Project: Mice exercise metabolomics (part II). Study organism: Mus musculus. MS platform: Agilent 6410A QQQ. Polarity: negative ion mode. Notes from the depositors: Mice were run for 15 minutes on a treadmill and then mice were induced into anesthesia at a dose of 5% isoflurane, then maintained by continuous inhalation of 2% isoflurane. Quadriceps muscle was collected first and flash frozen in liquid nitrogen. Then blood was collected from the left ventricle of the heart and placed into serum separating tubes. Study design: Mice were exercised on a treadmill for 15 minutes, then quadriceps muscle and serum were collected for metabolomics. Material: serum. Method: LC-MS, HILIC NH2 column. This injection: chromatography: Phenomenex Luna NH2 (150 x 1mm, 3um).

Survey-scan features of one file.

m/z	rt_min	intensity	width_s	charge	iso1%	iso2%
489.276	12.86	9.2e2	13	-	-	-
347.092	12.86	8.2e2	64	-	-	-
503.271	12.86	7.8e2	31	-	-	-
285.101	12.89	1.5e3	60	-	-	-
212.931	12.89	9.5e2	19	-	-	-
177.036	12.89	6.7e2	7	-	-	-
258.923	12.91	1.9e3	130	-	-	-
292.890	12.91	7.7e2	12	-	-	-
196.994	12.91	6.7e2	17	-	-	-
316.061	12.94	9.1e2	13	-	-	-
326.024	12.94	8.1e2	16	-	-	-
330.081	12.96	1.2e3	97	-	-	-
159.845	12.96	1.1e3	13	-	-	-
312.909	12.98	1.3e3	62	-	-	-
168.838	12.99	1.0e3	44	-	-	-
336.900	12.99	9.8e2	24	-	-	-
250.047	12.99	8.3e2	6	-	-	-
164.837	13.01	1.1e3	35	-	-	-
503.278	13.01	9.2e2	10	-	-	-
173.958	13.03	8.7e2	56	-	-	-
208.070	13.03	8.2e2	29	-	-	-
194.907	13.04	1.5e3	80	-	-	-
130.993	13.08	7.8e2	25	-	-	-
176.044	13.08	7.7e2	4	-	-	-
515.279	13.09	6.6e2	8	-	-	-
329.091	13.09	6.4e2	11	-	-	-
336.896	13.11	9.9e2	10	-	-	-
388.133	13.11	8.5e2	28	-	-	-
250.040	13.11	7.6e2	26	-	-	-
248.046	13.13	1.7e3	39	-	-	-
331.109	13.13	1.1e3	5	-	-	-
132.870	13.13	9.7e2	96	-	-	-
316.065	13.14	8.9e2	15	-	-	-
288.071	13.14	7.6e2	21	-	-	-
330.923	13.16	9.2e2	21	-	-	-
121.031	13.16	7.3e2	42	-	-	-
257.820	13.16	6.6e2	42	-	-	-
161.844	13.18	1.1e3	23	-	-	-
314.907	13.18	8.1e2	33	-	-	-
199.170	13.18	7.3e2	14	-	-	-
268.902	13.19	1.2e3	54	-	-	-
489.277	13.19	8.7e2	12	-	-	-
128.036	13.19	6.4e2	56	-	-	-
209.934	13.21	1.9e3	8	-	-	-
255.821	13.21	6.6e2	17	-	-	-
168.837	13.23	1.1e3	25	-	-	-
208.073	13.23	7.8e2	32	-	-	-
312.907	13.24	1.7e3	29	-	-	-
958.972	13.24	1.2e3	98	-	-	-
330.085	13.24	7.9e2	10	-	-	-
271.157	13.26	6.5e2	7	-	-	-
336.901	13.28	1.2e3	11	1	38	-
136.937	13.28	1.1e3	78	-	-	-
472.250	13.28	7.2e2	59	-	-	-
661.370	13.28	6.5e2	108	-	-	-
195.036	13.29	1.0e3	27	-	-	-
503.275	13.29	9.0e2	16	-	-	-
212.934	13.29	7.8e2	20	-	-	-
171.141	13.31	9.9e2	24	-	-	-
276.052	13.31	9.6e2	25	-	-	-
159.847	13.31	8.3e2	29	-	-	-
270.939	13.31	7.2e2	5	-	-	-
157.124	13.34	1.9e3	12	-	-	-
174.831	13.36	9.6e2	19	-	-	-
366.886	13.36	9.3e2	32	-	-	-
433.295	13.36	6.5e2	18	-	-	-
635.355	13.38	9.5e2	40	-	-	-
212.929	13.38	8.7e2	8	-	-	-
316.060	13.38	7.7e2	8	-	-	-
214.916	13.39	1.1e3	42	-	-	-
806.989	13.39	6.8e2	76	-	-	-
287.913	13.41	1.7e3	66	-	-	-
289.908	13.41	9.5e2	30	-	-	-
515.285	13.41	7.7e2	29	-	-	-
292.893	13.43	1.4e3	33	-	-	-
310.906	13.43	1.1e3	10	-	-	-
290.908	13.43	9.4e2	26	-	-	-
330.919	13.43	7.9e2	7	-	-	-
487.284	13.44	1.7e3	36	-	-	-
172.834	13.44	1.3e3	36	-	-	-
196.904	13.44	1.0e3	21	-	-	-
271.158	13.44	8.9e2	6	-	-	-
208.075	13.44	7.4e2	8	-	-	-
174.059	13.44	7.0e2	37	-	-	-
257.820	13.44	6.7e2	16	-	-	-
194.908	13.46	1.7e3	14	-	-	-
176.048	13.46	1.2e3	24	-	-	-
209.936	13.48	1.8e3	61	-	-	-
327.018	13.48	1.2e3	49	-	-	-
310.902	13.48	1.1e3	38	-	-	-
115.079	13.48	1.0e3	8	-	-	-
388.129	13.48	6.7e2	4	-	-	-
982.996	13.49	1.3e3	50	-	-	-
331.106	13.49	1.1e3	19	-	-	-
503.276	13.49	9.0e2	6	-	-	-
880.023	13.49	6.7e2	32	-	-	-
174.956	13.51	1.6e3	21	-	-	-
635.364	13.54	7.5e2	20	-	-	-
274.061	13.56	1.9e3	4	-	-	-
141.027	13.56	9.4e2	4	-	-	-
